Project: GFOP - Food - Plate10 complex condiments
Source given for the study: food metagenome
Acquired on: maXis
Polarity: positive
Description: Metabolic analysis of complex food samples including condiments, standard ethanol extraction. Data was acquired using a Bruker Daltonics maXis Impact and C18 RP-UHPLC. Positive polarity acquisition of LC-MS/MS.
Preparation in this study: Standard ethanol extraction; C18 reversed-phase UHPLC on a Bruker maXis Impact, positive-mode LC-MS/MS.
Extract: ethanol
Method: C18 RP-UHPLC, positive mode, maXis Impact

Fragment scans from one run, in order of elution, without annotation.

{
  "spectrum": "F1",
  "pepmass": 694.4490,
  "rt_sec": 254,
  "peakList": [[84.080, 4], [143.120, 4], [171.113, 16], [172.115, 4], [183.151, 22], [211.145, 27], [212.144, 4], [282.181, 100], [283.184, 28], [314.204, 8], [353.250, 6], [381.251, 61], [382.253, 16]]
}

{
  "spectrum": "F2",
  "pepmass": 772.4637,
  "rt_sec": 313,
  "peakList": [[84.082, 9], [143.118, 7], [171.112, 31], [183.149, 22], [211.143, 31], [212.145, 9], [240.135, 6], [282.181, 100], [283.187, 15], [296.201, 7], [311.165, 5], [325.185, 13], [327.200, 7], [353.259, 5], [367.232, 10], [381.196, 5], [381.249, 93], [382.254, 18], [396.226, 5], [410.234, 6], [424.248, 5], [452.287, 19], [453.286, 5], [481.271, 5], [537.337, 24], [538.343, 14], [566.328, 7], [627.342, 11], [691.411, 7]]
}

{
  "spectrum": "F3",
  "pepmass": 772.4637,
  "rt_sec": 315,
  "peakList": [[84.079, 5], [143.117, 14], [171.112, 20], [183.148, 14], [211.144, 33], [212.149, 8], [240.132, 6], [282.180, 100], [283.183, 21], [325.189, 7], [327.203, 4], [367.235, 8], [381.249, 81], [382.252, 26], [396.224, 8], [410.246, 7], [424.280, 10], [452.285, 29], [453.292, 7], [481.272, 7], [509.305, 5], [537.336, 20], [538.342, 9], [566.330, 6], [627.339, 4], [691.409, 5]]
}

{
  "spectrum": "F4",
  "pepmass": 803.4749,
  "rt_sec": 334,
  "peakList": [[84.080, 5], [143.114, 3], [171.113, 21], [183.148, 13], [211.144, 31], [282.181, 100], [283.184, 11], [284.191, 2], [353.254, 3], [381.251, 98], [382.252, 17], [424.256, 3], [450.268, 10], [493.281, 4], [549.344, 11], [550.344, 7], [578.327, 3], [676.433, 3], [703.411, 7], [776.466, 4], [788.470, 11], [789.469, 3]]
}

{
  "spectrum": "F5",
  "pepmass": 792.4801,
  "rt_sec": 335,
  "peakList": [[84.081, 6], [143.119, 6], [171.112, 20], [183.149, 12], [184.150, 3], [211.144, 32], [212.146, 6], [240.135, 3], [254.150, 3], [282.181, 100], [283.182, 19], [284.191, 3], [296.199, 4], [339.201, 3], [353.226, 2], [353.252, 3], [381.249, 71], [382.254, 17], [383.248, 3], [408.230, 5], [424.250, 3], [450.269, 22], [451.273, 5], [493.280, 7], [523.317, 3], [549.338, 28], [550.342, 11], [578.330, 7], [620.370, 4], [677.394, 3], [703.417, 17], [704.416, 5], [776.475, 2], [788.465, 19], [789.474, 8], [790.494, 2]]
}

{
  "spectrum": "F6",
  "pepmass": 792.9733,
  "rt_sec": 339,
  "peakList": [[84.081, 4], [143.118, 8], [171.114, 15], [183.149, 29], [211.144, 40], [212.148, 8], [282.182, 100], [283.188, 11], [296.198, 4], [312.154, 6], [325.187, 7], [353.251, 5], [381.249, 82], [382.251, 17], [450.271, 15], [451.282, 5], [493.278, 9], [549.338, 29], [550.350, 8], [578.329, 7], [620.371, 7], [703.416, 18], [704.418, 8], [788.463, 19], [789.464, 9]]
}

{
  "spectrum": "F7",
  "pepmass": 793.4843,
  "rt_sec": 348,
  "peakList": [[84.081, 5], [143.117, 6], [171.113, 19], [172.116, 4], [183.149, 17], [211.145, 27], [212.148, 4], [240.133, 3], [282.180, 100], [283.183, 16], [284.188, 3], [296.200, 2], [327.204, 2], [339.201, 2], [353.255, 4], [381.249, 78], [382.253, 23], [383.261, 2], [410.236, 3], [426.272, 5], [450.273, 18], [451.275, 3], [495.293, 9], [525.341, 4], [549.340, 30], [550.343, 8], [551.348, 3], [580.347, 5], [620.378, 13], [621.379, 4], [676.434, 2], [679.415, 5], [705.425, 15], [706.434, 9], [790.483, 16], [791.483, 8]]
}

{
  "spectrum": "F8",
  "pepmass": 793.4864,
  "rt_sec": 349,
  "peakList": [[84.081, 5], [143.118, 8], [171.112, 26], [172.113, 2], [183.149, 17], [184.152, 2], [211.144, 33], [212.146, 4], [282.181, 100], [283.185, 16], [296.195, 5], [325.187, 4], [327.201, 3], [339.201, 3], [353.256, 4], [381.250, 79], [382.252, 18], [383.250, 2], [410.241, 5], [426.272, 4], [450.272, 20], [451.275, 4], [495.294, 6], [525.340, 3], [549.339, 31], [550.342, 9], [551.350, 2], [580.344, 6], [620.377, 12], [621.381, 3], [679.412, 4], [705.428, 14], [706.432, 5], [778.482, 3], [790.484, 15], [791.489, 7]]
}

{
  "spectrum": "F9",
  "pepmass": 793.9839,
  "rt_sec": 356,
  "peakList": [[143.117, 9], [171.114, 17], [183.148, 15], [211.144, 47], [282.180, 100], [283.182, 13], [381.250, 78], [382.253, 12], [450.277, 13], [495.292, 9], [549.340, 27], [550.349, 11], [620.367, 9], [621.383, 6], [679.420, 6], [705.424, 18], [790.489, 19]]
}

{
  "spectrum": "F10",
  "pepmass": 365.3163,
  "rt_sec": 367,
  "peakList": [[305.256, 2], [345.294, 4], [346.298, 2], [347.305, 12], [348.308, 5], [363.302, 18], [365.318, 100]]
}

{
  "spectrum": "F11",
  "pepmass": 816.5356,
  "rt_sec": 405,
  "peakList": [[84.082, 6], [126.088, 6], [154.089, 28], [211.144, 7], [239.137, 19], [296.196, 9], [350.158, 5], [350.206, 100], [351.209, 16], [449.282, 8], [450.284, 5], [534.332, 8], [535.327, 4], [578.437, 6], [620.376, 6], [647.402, 5], [675.489, 13], [676.490, 6], [689.507, 69], [690.510, 34], [691.517, 6], [705.426, 9]]
}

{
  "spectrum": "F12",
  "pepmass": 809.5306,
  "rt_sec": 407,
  "peakList": [[84.081, 11], [126.089, 6], [140.069, 5], [154.086, 39], [155.091, 4], [183.147, 6], [184.071, 6], [211.144, 5], [239.140, 19], [296.197, 15], [336.188, 3], [350.207, 100], [351.212, 23], [352.205, 4], [409.281, 7], [410.248, 3], [449.276, 7], [534.328, 9], [542.326, 3], [620.381, 6], [647.399, 4], [661.469, 5], [662.469, 3], [675.492, 56], [676.499, 34], [677.498, 5], [690.964, 4], [705.430, 7], [706.430, 3]]
}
